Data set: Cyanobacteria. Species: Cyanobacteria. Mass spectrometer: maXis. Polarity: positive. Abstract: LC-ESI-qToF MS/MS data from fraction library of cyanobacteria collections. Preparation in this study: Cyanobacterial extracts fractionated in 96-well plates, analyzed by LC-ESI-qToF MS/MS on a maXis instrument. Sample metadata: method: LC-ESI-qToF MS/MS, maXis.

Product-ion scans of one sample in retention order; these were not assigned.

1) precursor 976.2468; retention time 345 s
202.1047=451 277.0897=521 324.0921=472 446.1075=458 482.0804=527 484.0750=999 502.2281=507 519.0312=458 519.3379=479 721.3169=500 738.2316=472 790.2651=486 891.3809=458 922.4090=694 940.4227=451 940.5345=534 941.4184=465 942.4281=465

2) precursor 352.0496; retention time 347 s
90.1027=511 91.0573=500 105.1308=511 107.0699=546 181.0846=511 218.1796=592 272.2961=616 286.8590=500 296.9258=778 311.0849=500 318.1575=987 321.0817=999 333.1143=592 336.2452=523 343.3101=569 349.1792=511 349.2052=534 350.2604=732

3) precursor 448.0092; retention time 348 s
165.0845=53 175.1516=55 237.0688=55 249.1000=65 257.0203=64 309.9732=63 330.1643=58 352.0969=55 377.2739=72 407.0294=67 410.1256=700 411.1245=167 412.1216=404 413.1213=187 413.1872=69 428.2773=55 445.2487=96 446.1022=999

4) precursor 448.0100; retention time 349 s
374.1509=21 410.1270=530 411.1287=131 412.1229=299 413.1246=76 414.1199=83 446.1030=999

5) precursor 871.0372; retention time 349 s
410.1259=397 411.1295=74 412.1238=229 413.1278=45 414.1216=37 446.1033=999 447.1055=192 448.1003=953 449.1030=149 450.0978=189 451.1019=35

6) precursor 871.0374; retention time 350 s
410.1263=366 411.1285=62 412.1242=216 413.1266=38 414.1217=26 446.1033=999 447.1057=164 448.1003=884 449.1037=137 450.0977=217 451.0995=37

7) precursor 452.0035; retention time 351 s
234.0453=21 411.1257=58 412.1229=299 413.1266=120 414.1195=178 415.1219=51 449.1026=229 450.0973=999

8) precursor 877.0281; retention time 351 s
410.1249=230 411.1292=66 412.1235=356 413.1263=96 414.1223=84 446.1020=336 447.1055=113 448.1001=999 449.1028=421 450.0980=683 451.0999=155 452.0952=102 453.0958=23

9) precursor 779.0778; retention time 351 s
352.1186=63 354.1200=43 355.1221=23 410.1262=287 411.1269=61 412.1240=229 413.1274=66 414.1196=21 446.1031=739 447.1071=167 448.1004=999 449.1028=213 450.0981=280 451.0999=54 452.0958=37

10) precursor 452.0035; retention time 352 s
234.0442=25 411.1317=50 412.1230=275 413.1274=145 414.1188=208 415.1239=42 449.1031=271 450.0975=999

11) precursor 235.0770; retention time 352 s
103.0550=358 116.0238=348 131.0875=293 141.0700=315 153.0691=548 157.1086=375 162.0608=320 167.9193=282 179.1031=391 181.0552=304 182.0150=304 197.1312=364 203.2154=288 205.0704=999 206.0605=532 207.0574=288 214.0452=310 223.0582=407

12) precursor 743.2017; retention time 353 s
172.0246=272 265.0417=264 277.0937=286 317.2064=999 319.2231=268 320.2534=279 377.1718=268 409.2002=580 410.1246=353 426.1121=312 446.1006=573 447.1067=356 448.1057=679 521.2062=301 629.3255=268 675.3027=558 676.3122=331 724.3667=301

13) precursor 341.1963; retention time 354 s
120.0929=536 124.0771=658 128.0564=731 144.0948=597 149.0214=573 165.1048=621 175.1093=512 180.1030=756 180.9935=707 185.1291=548 217.1218=597 220.7671=536 243.1649=512 251.2370=878 255.1413=756 265.2686=719 300.2163=573 339.1764=999

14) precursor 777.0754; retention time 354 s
159.0576=54 350.2522=80 352.1167=76 353.2115=69 354.1194=100 410.1237=354 411.1278=156 412.1200=155 413.1213=79 426.1125=84 444.0679=65 446.1021=682 447.1045=199 448.0991=999 449.1027=185 450.0953=278 451.0966=54 737.3266=55

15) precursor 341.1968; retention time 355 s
81.9846=683 144.0898=982 145.0999=849 175.1167=799 181.1032=766 183.0635=766 189.1608=999 216.1435=633 227.1250=699 234.9225=716 267.1257=649 267.2721=666 299.2929=699 313.2047=666 321.2253=716 325.2216=816 331.9528=699 339.1957=633

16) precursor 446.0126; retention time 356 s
410.1250=699 411.1294=116 412.1222=308 413.1250=34 414.1179=30 443.0742=93 444.0687=999

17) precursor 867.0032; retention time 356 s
410.1254=215 411.1304=47 412.1228=84 413.1263=33 440.0628=20 442.0708=716 443.0729=133 444.0683=999 445.0719=264 446.0646=379 446.0998=567 447.0686=95 447.1020=143 448.0988=496 449.1002=114 450.0966=92 863.4465=24 864.4445=21

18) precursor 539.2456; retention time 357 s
125.1301=128 146.1085=142 149.0943=131 154.1395=134 169.1024=128 199.0580=231 237.1607=131 251.1204=131 288.1142=150 296.1170=161 317.0768=136 325.1624=999 326.1644=303 348.1350=131 414.1342=134 478.1649=134 501.0875=139 537.3418=186

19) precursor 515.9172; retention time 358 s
146.1014=92 157.0413=85 171.0854=92 229.1272=85 439.1480=92 442.0726=268 446.0710=159 447.0315=93 447.1099=93 478.0468=922 479.0495=387 480.0451=673 481.0489=281 482.0415=668 483.0511=190 484.0431=152 486.7411=93 514.0240=999

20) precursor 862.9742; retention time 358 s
410.1279=29 442.0706=999 443.0742=218 444.0684=949 445.0717=157 446.0644=206 447.0702=56 448.0700=33 448.0969=26 859.5348=28

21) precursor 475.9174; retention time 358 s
109.0996=42 133.0955=41 137.1342=49 149.1139=54 173.0262=42 256.0260=43 267.0480=40 374.2575=41 385.0639=41 394.1215=53 406.0921=120 408.0903=77 414.9652=44 450.0027=54 451.0630=47 451.1602=41 474.0145=999 474.3522=40

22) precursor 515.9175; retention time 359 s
196.1127=32 280.1311=29 287.2333=31 306.0964=35 383.0639=38 442.0706=300 444.0650=44 445.0620=34 446.0640=107 459.0435=30 478.0473=823 479.0504=231 480.0463=929 481.0489=221 482.0420=301 483.0460=78 484.0376=67 514.0248=999

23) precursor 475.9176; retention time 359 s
139.1104=31 159.0828=31 160.0758=33 199.1425=32 228.0650=39 229.0789=31 276.0162=32 276.0493=34 336.1358=32 404.0919=39 406.0920=31 409.6595=32 439.0724=35 442.0727=38 443.0812=34 444.0616=39 448.2187=35 474.0161=999

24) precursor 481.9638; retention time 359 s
195.0858=115 220.1209=108 251.0228=103 338.1723=135 372.1161=108 406.0916=120 407.0909=151 412.1180=119 420.0029=103 442.0696=161 444.0691=287 445.0702=133 446.0739=154 446.1036=213 450.2306=105 477.9997=147 479.0094=175 480.0539=999

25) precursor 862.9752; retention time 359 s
442.0711=999 443.0738=267 444.0685=896 445.0719=204 446.0663=297 447.0668=38 448.0616=26 859.5355=26 860.5473=34

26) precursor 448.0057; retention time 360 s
155.0264=63 191.0010=87 201.0559=28 218.1554=29 227.0685=44 232.0283=65 237.0229=46 263.0113=29 282.2768=29 289.0175=39 298.0062=48 313.9486=29 365.1470=45 410.1283=68 412.1231=83 420.0077=205 445.0717=376 446.0676=999

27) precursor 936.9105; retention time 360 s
442.0720=204 443.0744=76 444.0663=377 446.0641=131 476.0126=109 478.0460=445 479.0488=98 480.0455=749 481.0475=155 482.0498=346 484.0623=105 514.0245=545 515.0255=90 516.0222=999 517.0226=246 518.0176=486 519.0256=117 520.0150=154

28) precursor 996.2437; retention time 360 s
164.1602=593 408.0941=494 443.0753=514 445.2239=544 467.0082=722 478.0432=505 482.0458=554 483.2787=475 495.2411=524 506.1609=465 516.2333=979 517.2344=999 539.9773=475 579.3235=475 736.3485=554 849.3992=494 931.4155=524 992.6235=574

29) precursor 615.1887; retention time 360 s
111.0789=71 211.1205=75 212.1366=73 213.1301=122 239.1846=79 393.1893=116 437.2653=354 438.2712=142 439.0602=73 439.2664=75 455.2662=75 463.2465=281 464.2457=163 528.3411=78 597.3003=999 598.3040=443 599.3041=147 613.3329=107

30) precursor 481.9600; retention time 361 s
120.0690=48 158.1129=51 233.1053=69 316.1455=82 402.0904=87 403.0923=55 404.0825=90 405.0885=68 408.0903=50 410.0945=51 411.2288=51 432.4551=49 444.0677=240 446.0733=109 448.0988=65 479.0144=96 479.0459=100 480.0449=999

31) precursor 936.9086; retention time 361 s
442.0714=330 444.0689=510 445.0692=164 446.0706=134 476.0114=164 477.0187=144 478.0468=633 479.0513=222 480.0443=890 481.0499=203 482.0428=455 514.0230=601 515.0252=230 516.0216=999 517.0235=240 518.0194=775 519.0264=141 520.0190=201

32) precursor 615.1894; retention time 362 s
213.1227=35 259.1687=46 267.0829=158 287.1051=34 393.1854=145 394.1914=32 405.2355=62 408.2267=52 437.2647=176 438.2679=60 455.2733=41 463.2471=256 464.2484=112 565.2750=99 566.2767=59 597.3039=999 598.3051=388 599.3073=102

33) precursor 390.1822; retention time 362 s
135.0841=353 161.1350=406 165.0691=368 166.0828=999 181.0873=361 184.1773=338 216.1277=361 232.1461=331 262.1116=391 276.1252=511 283.0931=346 296.1136=383 333.0525=353 349.6553=496 354.2211=331 387.1830=458 387.2496=361 388.2740=503

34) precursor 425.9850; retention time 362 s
105.0703=168 157.0445=181 159.0398=310 200.0849=119 259.0683=172 260.0770=125 295.0453=158 332.0244=203 333.0226=183 335.0202=189 388.0970=485 389.0944=161 390.0952=664 392.0911=206 394.1021=285 396.1084=265 397.1132=136 424.0746=999

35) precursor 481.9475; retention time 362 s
160.0984=35 402.0905=111 404.0887=172 406.0902=97 407.0984=37 408.0890=62 442.0707=46 443.0714=45 444.0820=201 445.0799=135 446.0938=141 447.0870=89 448.1009=166 450.1055=34 478.0453=37 479.0117=43 479.0504=86 480.0453=999

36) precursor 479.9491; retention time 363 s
402.0909=60 403.0945=59 404.0881=83 406.0898=140 408.0879=60 442.0730=144 444.0804=330 445.0877=86 446.0850=250 447.0804=25 448.0872=42 477.0110=63 478.0480=999 478.2451=20

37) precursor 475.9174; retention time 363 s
134.0892=75 157.0912=65 160.0885=71 232.1009=63 302.2234=77 338.1603=73 344.2197=67 362.1872=66 400.0421=69 402.1025=66 406.0874=158 408.2391=67 433.2754=71 442.0720=293 443.4875=69 444.0788=165 474.0158=999 474.3273=95

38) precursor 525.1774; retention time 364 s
107.0858=704 129.0561=567 133.0804=999 149.0969=579 153.0889=567 170.1030=567 175.1201=738 188.1416=567 205.0495=602 213.1276=602 214.1357=658 225.1294=658 287.2032=602 299.2003=715 307.2292=579 385.1499=670 484.0470=715 520.1946=590

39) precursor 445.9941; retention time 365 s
410.1250=28 412.1380=27 444.0862=999

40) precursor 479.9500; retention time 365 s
196.0677=111 278.6945=68 307.1213=68 332.1221=66 399.3461=69 402.0921=226 404.0900=216 405.0911=94 442.0721=572 443.0746=139 444.0790=866 445.0826=232 445.6974=81 446.0862=578 447.0870=158 448.0913=144 474.0692=68 478.0468=999

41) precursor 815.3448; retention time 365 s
166.0868=82 173.1403=51 302.1579=53 390.1457=48 390.2607=999 391.2660=212 392.2705=148 395.3001=52 406.0849=49 408.0756=60 415.3184=69 445.0851=58 446.0865=208 448.0864=56 480.0502=89 481.0517=122 482.0601=95 484.0847=50

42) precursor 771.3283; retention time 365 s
215.0599=239 232.0798=244 287.0854=249 320.1748=239 354.1430=304 367.2343=239 368.1693=373 404.2445=318 412.1449=267 424.0822=387 427.2244=249 444.0848=999 446.0810=769 448.0886=649 449.0918=290 462.0721=304 480.0548=249 767.5291=290

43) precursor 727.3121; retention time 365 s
212.1254=336 293.1424=224 306.1665=220 315.1843=224 324.1659=228 326.1023=215 359.1904=215 378.2840=233 390.2585=811 391.2615=336 444.0930=291 445.0902=233 446.0871=999 448.0840=583 450.1072=331 458.3068=255 725.3649=314 725.4219=260

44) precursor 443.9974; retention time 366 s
412.1432=282 441.2637=750 441.7617=999 442.0745=453 442.2725=297 442.3007=379 442.3701=331

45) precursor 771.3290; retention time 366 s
159.0428=221 177.0744=243 222.0587=221 258.1609=208 350.9706=216 356.2695=216 366.3234=230 368.1119=212 444.0865=999 446.0833=773 450.0706=221 457.1572=225 459.0824=221 478.0440=212 753.3224=225 753.4098=261 767.5281=477 768.5380=225

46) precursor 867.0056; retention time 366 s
444.0878=999 445.0887=222 446.0845=881 447.0875=164 448.0825=286 449.0824=61

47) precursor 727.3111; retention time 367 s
238.1366=290 243.1220=313 250.1348=335 261.1527=402 267.1295=329 270.3200=307 301.1380=893 301.2074=313 305.1739=697 343.1815=402 444.0893=452 446.0856=786 447.0824=999 448.0812=614 458.0852=374 672.5416=290 717.2836=290 723.5121=301

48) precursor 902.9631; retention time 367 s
442.0706=319 443.0763=71 444.0832=874 445.0873=266 446.0842=999 447.0868=173 448.0819=271 449.0834=70 478.0476=570 479.0520=167 480.0464=613 481.0494=144 482.0446=269 483.0527=62 484.0481=56 485.0443=28

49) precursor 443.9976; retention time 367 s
410.1216=740 441.2608=999 441.7657=733 442.0756=942

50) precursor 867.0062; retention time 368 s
444.0869=999 445.0886=210 446.0842=946 447.0872=225 448.0815=247 449.0870=32

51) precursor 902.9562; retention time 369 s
412.1393=68 442.0711=322 443.0750=69 444.0822=767 445.0876=294 446.0836=999 447.0847=164 448.0815=317 449.0810=58 449.1160=34 450.1147=94 478.0467=452 479.0517=138 480.0453=749 481.0484=142 482.0424=276 483.0429=70 484.0364=49

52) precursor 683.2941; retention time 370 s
143.0864=632 163.1420=540 170.0896=602 177.1405=571 177.1643=540 218.0526=561 222.8837=530 228.1282=520 299.2693=816 303.1409=540 309.2067=550 311.2185=999 326.1631=540 397.2012=561 477.1824=561 484.0536=673 597.0845=642 633.2248=571

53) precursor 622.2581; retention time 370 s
166.0500=434 250.1075=382 294.1093=354 311.2182=702 313.2263=325 333.2018=297 334.9731=285 356.1491=285 362.3008=291 449.1867=348 484.3428=599 487.3297=308 540.1395=320 543.0062=291 564.4185=405 586.4060=999 606.3691=434 620.3242=348

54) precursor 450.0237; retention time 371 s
170.1185=53 222.1594=53 254.1255=51 352.1196=50 368.1082=51 369.1033=67 370.1096=86 390.0867=77 410.7358=54 412.1383=423 413.1431=140 414.0933=58 414.1363=258 416.0938=70 447.0807=118 448.0310=60 448.0796=293 448.1164=999

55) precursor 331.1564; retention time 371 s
101.0159=127 121.0994=154 133.1047=120 160.0882=788 162.1017=304 200.1211=148 202.0984=475 204.1012=342 237.1396=999 238.1415=135 239.1535=456 254.1628=456 288.1258=137 290.1418=714 291.1425=146 292.1395=321 296.1753=775 298.1870=258

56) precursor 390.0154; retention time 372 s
352.1203=999 353.1228=192 354.1180=506 355.1197=124 356.1151=91 388.0969=349

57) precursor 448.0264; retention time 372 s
198.0593=155 199.0613=79 231.0804=70 238.0753=87 326.0972=63 366.1160=87 367.1144=115 368.1122=999 369.1176=159 370.1087=223 372.1077=86 388.0949=93 390.1018=94 412.1383=500 414.0849=76 414.1354=180 415.1277=79 446.0921=157

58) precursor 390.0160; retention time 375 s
352.1210=999 353.1250=170 354.1189=899 355.1201=135 356.1151=84 388.0969=558

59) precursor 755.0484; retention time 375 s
352.1208=260 353.1246=49 354.1176=125 355.1216=34 388.0983=926 389.1003=161 390.0953=999 391.0979=143 392.0921=159 393.0942=31

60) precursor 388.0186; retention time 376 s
352.1211=999 353.1240=148 354.1193=497 355.1216=76 356.1157=38 384.0646=25 386.0643=87
